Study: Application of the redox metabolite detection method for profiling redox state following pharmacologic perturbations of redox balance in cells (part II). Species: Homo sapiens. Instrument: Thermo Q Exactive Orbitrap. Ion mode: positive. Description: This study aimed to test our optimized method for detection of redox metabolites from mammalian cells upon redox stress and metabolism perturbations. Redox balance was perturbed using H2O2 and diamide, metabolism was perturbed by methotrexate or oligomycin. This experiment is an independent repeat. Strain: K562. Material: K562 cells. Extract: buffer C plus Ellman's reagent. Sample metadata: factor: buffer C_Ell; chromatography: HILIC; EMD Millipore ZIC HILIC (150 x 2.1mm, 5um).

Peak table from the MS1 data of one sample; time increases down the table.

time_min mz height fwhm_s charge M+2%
2.63 225.159 9.6e4 9 - -
2.63 304.248 9.0e4 15 - -
2.63 261.189 6.3e4 13 - -
2.66 515.169 5.4e5 39 - -
2.66 196.154 5.4e5 11 - -
2.66 213.098 3.9e5 52 - -
2.66 89.060 3.5e5 13 - -
2.66 229.154 2.8e5 45 - -
2.66 568.992 1.3e5 19 - -
2.66 165.048 8.4e4 9 - -
2.66 219.195 6.0e4 11 - -
2.70 170.045 6.1e5 15 - -
2.70 188.055 2.8e5 19 - -
2.70 214.253 1.7e5 24 - -
2.70 91.054 1.5e5 26 - -
2.70 403.361 1.4e5 26 - -
2.70 74.060 1.3e5 13 - -
2.70 261.242 8.9e4 11 - -
2.74 431.036 4.6e5 28 1 -
2.74 260.185 4.3e5 24 - -
2.74 251.123 3.5e5 22 - -
2.74 209.128 3.0e5 22 - -
2.74 298.082 3.0e5 11 - -
2.74 251.000 2.6e5 52 - -
2.74 298.113 1.9e5 11 - -
2.74 516.172 1.3e5 35 - -
2.74 242.284 1.1e5 32 - -
2.74 817.646 9.4e4 13 - -
2.74 438.378 9.1e4 17 - -
2.74 664.461 8.3e4 15 - -
2.74 112.076 8.3e4 11 - -
2.74 179.107 7.8e4 13 - -
2.77 296.099 3.2e5 13 - -
2.77 211.107 2.7e5 13 - -
2.77 206.139 2.0e5 13 - -
2.77 163.133 1.8e5 47 - -
2.77 509.184 1.7e5 15 - -
2.77 217.107 1.4e5 17 - -
2.77 119.085 1.3e5 11 - -
2.77 399.250 1.1e5 22 - -
2.77 120.056 9.8e4 22 - -
2.77 444.331 8.9e4 11 - -
2.77 273.253 6.9e4 9 - -
2.81 170.096 3.9e5 67 - -
2.81 175.119 3.5e5 13 - -
2.81 178.123 2.8e5 50 - -
2.81 169.097 1.9e5 11 - -
2.81 86.060 1.8e5 9 - -
2.81 280.175 1.6e5 28 - -
2.81 181.108 1.3e5 15 - -
2.84 440.267 1.3e5 37 - -
2.84 158.096 1.3e5 28 - -
2.84 194.118 1.1e5 15 - -
2.84 156.066 9.9e4 9 - -
2.84 620.165 8.1e4 9 - -
2.88 155.081 6.3e5 15 - -
2.88 304.299 3.2e5 28 - -
2.88 190.107 2.2e5 43 - -
2.88 314.180 1.8e5 19 - -
2.88 426.140 1.3e5 17 - -
2.88 137.071 1.2e5 9 - -
2.88 300.201 8.6e4 11 - -
2.88 139.050 7.3e4 13 - -
2.92 174.055 5.5e5 15 - -
2.92 172.116 3.5e5 54 - -
2.92 275.106 3.5e5 13 - -
2.92 244.263 3.0e5 19 - -
2.92 409.183 2.9e5 45 - -
2.92 105.034 2.7e5 9 - -
2.92 144.065 2.7e5 9 - -
2.92 171.138 2.1e5 52 - -
2.95 425.137 9.1e5 26 - -
2.95 83.060 7.4e5 9 - -
2.95 180.065 7.3e5 15 - -
2.95 212.993 5.8e5 15 - -
2.95 268.960 4.4e5 39 - -
2.95 431.384 4.1e5 97 - -
2.95 79.033 3.8e5 13 - -
2.95 448.363 3.7e5 58 - -
2.95 340.267 2.8e5 65 - -
2.95 308.279 1.2e5 10 - -
2.99 120.048 9.0e5 13 - -
3.02 79.118 9.2e5 13 - -
3.02 79.032 7.3e5 9 - -
3.02 464.373 4.4e5 62 - -
3.06 217.014 5.3e5 15 - -
3.06 132.102 4.6e5 82 - -
3.09 79.015 9.6e5 17 - -
3.09 79.035 8.3e5 15 - -
3.09 263.096 7.3e5 15 - -
3.09 79.009 5.6e5 6 - -
3.09 391.284 3.5e5 34 - -
3.09 809.586 3.1e5 22 - -
3.09 748.612 2.6e5 39 - -
3.13 252.109 5.1e5 13 - -
3.13 399.027 3.6e5 13 - -
3.13 705.582 2.9e5 24 - -
3.13 279.101 2.9e5 32 - -
3.13 158.154 2.9e5 60 - -
3.13 244.190 2.2e5 56 - -
3.13 716.558 2.2e5 26 - -
3.13 619.162 1.8e5 43 - -
3.13 244.263 1.6e5 28 - -
3.17 233.915 6.2e5 13 - -
3.17 321.057 5.0e5 11 - -
3.17 170.092 2.7e5 13 - -
3.17 131.162 2.2e5 51 - -
3.17 161.096 2.1e5 34 - -
3.17 205.086 1.6e5 21 - -
3.17 235.169 1.2e5 26 - -
3.20 202.180 6.4e5 139 - -
3.20 234.077 4.8e5 67 - -
3.20 763.594 4.7e5 34 - -
3.20 195.123 3.9e5 53 - -
3.20 400.121 3.7e5 15 - -
3.20 194.085 3.5e5 30 - -
3.20 812.614 3.4e5 32 - -
3.20 149.013 3.3e5 17 - -
3.20 719.576 3.2e5 43 - -
3.20 187.126 2.8e5 62 - -
3.20 701.557 2.7e5 26 - -
3.20 377.045 2.7e5 13 - -
3.20 402.358 2.7e5 19 - -
3.20 356.279 2.5e5 83 - -
3.20 279.159 2.5e5 38 - -
3.20 772.583 2.4e5 34 - -
3.20 816.642 2.1e5 30 - -
3.20 704.522 2.0e5 32 - -
3.20 773.622 1.9e5 30 - -
3.20 251.185 1.8e5 15 - -
3.20 141.066 1.8e5 19 - -
3.20 471.105 1.7e5 11 - -
3.20 632.170 1.7e5 11 - -
3.20 112.087 1.6e5 30 - -
3.20 693.561 1.4e5 28 - -
3.20 325.143 1.4e5 21 - -
3.20 199.169 1.4e5 38 - -
3.20 140.082 1.3e5 13 - -
3.20 358.295 1.2e5 13 - -
3.20 119.090 1.1e5 26 - -
3.20 780.551 1.1e5 26 - -
3.20 154.086 1.1e5 9 - -
3.20 286.212 8.9e4 15 - -
3.24 478.953 8.6e5 28 - -
3.24 479.945 7.4e5 30 - -
3.24 210.196 5.6e5 49 - -
3.24 84.509 5.1e5 41 - -
3.24 269.138 4.6e5 28 - -
3.24 482.905 4.3e5 21 - -
3.24 88.076 3.8e5 51 - -
3.24 159.149 3.3e5 47 - -
3.24 178.123 3.2e5 30 - -
3.24 428.275 3.1e5 49 - -
3.24 290.123 2.8e5 15 - -
3.24 185.165 2.8e5 41 - -
3.24 313.143 2.8e5 81 - -
3.24 126.066 2.5e5 13 - -
3.24 355.054 2.5e5 11 - -
3.24 433.330 2.2e5 68 - -
3.24 507.976 2.1e5 19 - -
3.24 774.634 2.1e5 36 - -
3.24 183.078 2.1e5 13 - -
3.24 811.603 2.0e5 17 - -
3.24 304.299 1.9e5 21 - -
3.24 105.954 1.8e5 13 - -
3.24 154.044 1.8e5 47 - -
3.24 488.358 1.7e5 21 - -
3.24 253.128 1.5e5 9 - -
3.24 177.113 1.4e5 51 - -
3.24 241.154 1.3e5 24 - -
3.24 368.425 1.3e5 24 - -
3.24 198.128 1.2e5 30 - -
3.24 807.571 1.2e5 19 - -
3.24 171.186 1.2e5 19 - -
3.24 719.541 1.2e5 21 - -
3.24 438.379 1.1e5 9 - -
3.27 113.071 6.3e5 13 - -
3.27 239.175 3.9e5 15 - -
3.27 244.154 2.6e5 17 - -
3.27 228.196 2.6e5 66 - -
3.27 197.103 1.8e5 11 - -
3.27 184.073 1.6e5 36 - -
3.27 504.887 1.4e5 13 - -
3.27 98.984 1.1e5 26 - -
3.27 240.180 1.1e5 17 - -
3.27 266.138 9.1e4 9 - -
3.27 324.216 8.9e4 9 - -
3.27 219.195 8.5e4 13 - -
3.27 708.511 8.2e4 13 - -
3.31 226.180 2.5e5 70 - -
3.31 228.232 2.3e5 75 - -
3.31 464.373 2.2e5 30 - -
3.31 102.128 2.0e5 32 - -
3.31 204.123 1.8e5 24 - -
3.31 182.165 1.7e5 38 - -
3.31 171.138 1.6e5 41 - -
3.31 383.399 1.5e5 28 - -
3.31 116.107 1.5e5 38 - -
3.31 194.118 1.4e5 45 - -
3.31 730.537 1.4e5 26 1 -
